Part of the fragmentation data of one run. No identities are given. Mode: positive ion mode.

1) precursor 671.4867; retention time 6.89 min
95.058,7;97.035,6;105.040,5;124.055,8;135.093,9;313.266,8;319.211,7;335.209,78;336.213,17;337.262,11;371.208,6;391.237,32;392.247,12;467.369,6;507.400,9;531.367,16;543.364,13;545.384,6;571.468,16;668.457,5;669.473,23;671.486,999

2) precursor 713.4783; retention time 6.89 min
95.056,45;109.073,39;123.090,29;239.221,55;245.211,57;262.239,310;263.227,59;272.245,56;276.255,73;280.250,31;306.268,41;337.265,43;368.306,40;516.474,101;517.478,31;518.488,29;534.485,61;575.502,999;576.505,292;577.509,28;599.502,37;696.541,33

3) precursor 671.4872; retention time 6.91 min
95.056,5;105.041,6;133.075,6;319.212,8;335.209,90;336.213,16;337.215,6;337.265,22;391.236,28;392.240,8;531.363,21;571.470,5;573.481,7;668.456,5;669.469,15;671.486,999

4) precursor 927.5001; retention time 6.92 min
157.097,40;173.112,31;184.052,24;337.263,31;467.225,25;523.249,75;537.259,48;538.270,21;575.516,31;597.491,30;725.374,353;726.375,90;727.384,32;739.389,120;740.400,41;757.436,85;758.442,44;760.489,51;761.484,26;779.441,42;924.772,24;927.497,999

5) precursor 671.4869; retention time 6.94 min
319.212,5;335.209,69;336.213,13;337.221,6;337.266,20;338.268,6;339.270,5;391.237,42;392.241,12;531.363,10;533.415,7;557.379,8;571.391,10;571.471,5;668.459,8;669.466,22;671.487,999

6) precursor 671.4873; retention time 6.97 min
105.040,5;147.095,5;159.094,5;319.215,9;333.193,9;335.210,79;336.214,18;337.228,5;337.264,21;338.270,8;391.238,48;392.240,9;393.259,8;531.363,20;532.361,10;557.376,13;571.387,9;668.465,6;669.471,103;671.487,999

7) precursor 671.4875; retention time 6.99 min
333.193,74;335.210,70;337.259,23;349.228,32;389.223,32;669.471,999;671.485,512

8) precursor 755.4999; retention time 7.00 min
121.075,77;135.093,87;142.924,68;149.108,65;154.987,65;184.053,575;243.195,68;261.207,264;263.223,118;317.236,106;320.252,55;335.246,86;337.265,277;338.266,68;461.200,212;477.192,142;597.487,999;598.491,426;599.501,601;600.506,171;615.497,399;616.503,181

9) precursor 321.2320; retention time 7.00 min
81.039,48;95.054,156;97.034,46;109.038,93;109.075,61;121.038,38;123.054,494;124.058,85;130.040,39;133.077,56;135.056,106;147.095,45;177.107,44;179.123,999;180.126,155;193.139,91;265.166,182;282.309,40;303.222,40;319.152,74;319.233,40;321.230,210

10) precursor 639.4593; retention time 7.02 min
109.074,50;147.089,71;195.081,65;255.191,57;310.298,67;313.216,59;317.202,52;319.215,390;320.218,158;321.227,83;327.332,55;339.181,67;340.189,53;341.199,957;342.202,122;343.218,79;359.211,999;360.215,267;361.217,51;636.487,67;637.476,82;639.454,97

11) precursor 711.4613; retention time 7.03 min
95.056,84;107.058,36;109.073,46;121.075,35;135.093,42;161.110,37;179.122,101;239.222,60;263.222,75;277.203,185;278.207,43;306.267,51;313.263,34;337.263,93;575.502,999;597.487,51;599.503,126;600.507,55;611.469,39;613.483,325;614.486,162;615.490,40

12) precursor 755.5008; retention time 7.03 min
142.924,108;149.110,73;154.985,80;163.127,86;179.963,74;184.053,999;261.207,266;263.223,157;317.238,132;337.265,210;461.196,327;477.196,239;597.484,839;598.491,337;599.502,681;600.504,245;613.481,78;615.499,199;616.498,128;654.484,79;657.497,92;752.565,89

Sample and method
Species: Agaricus californicus
Mass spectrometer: impact HD
Study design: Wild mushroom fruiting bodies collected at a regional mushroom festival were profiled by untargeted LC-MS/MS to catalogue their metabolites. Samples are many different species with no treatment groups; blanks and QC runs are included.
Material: mushroom fruiting body tissue
Setting: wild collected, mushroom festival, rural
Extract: methanol
Study: Mount Pisgah Mushrooms 2019 Samples
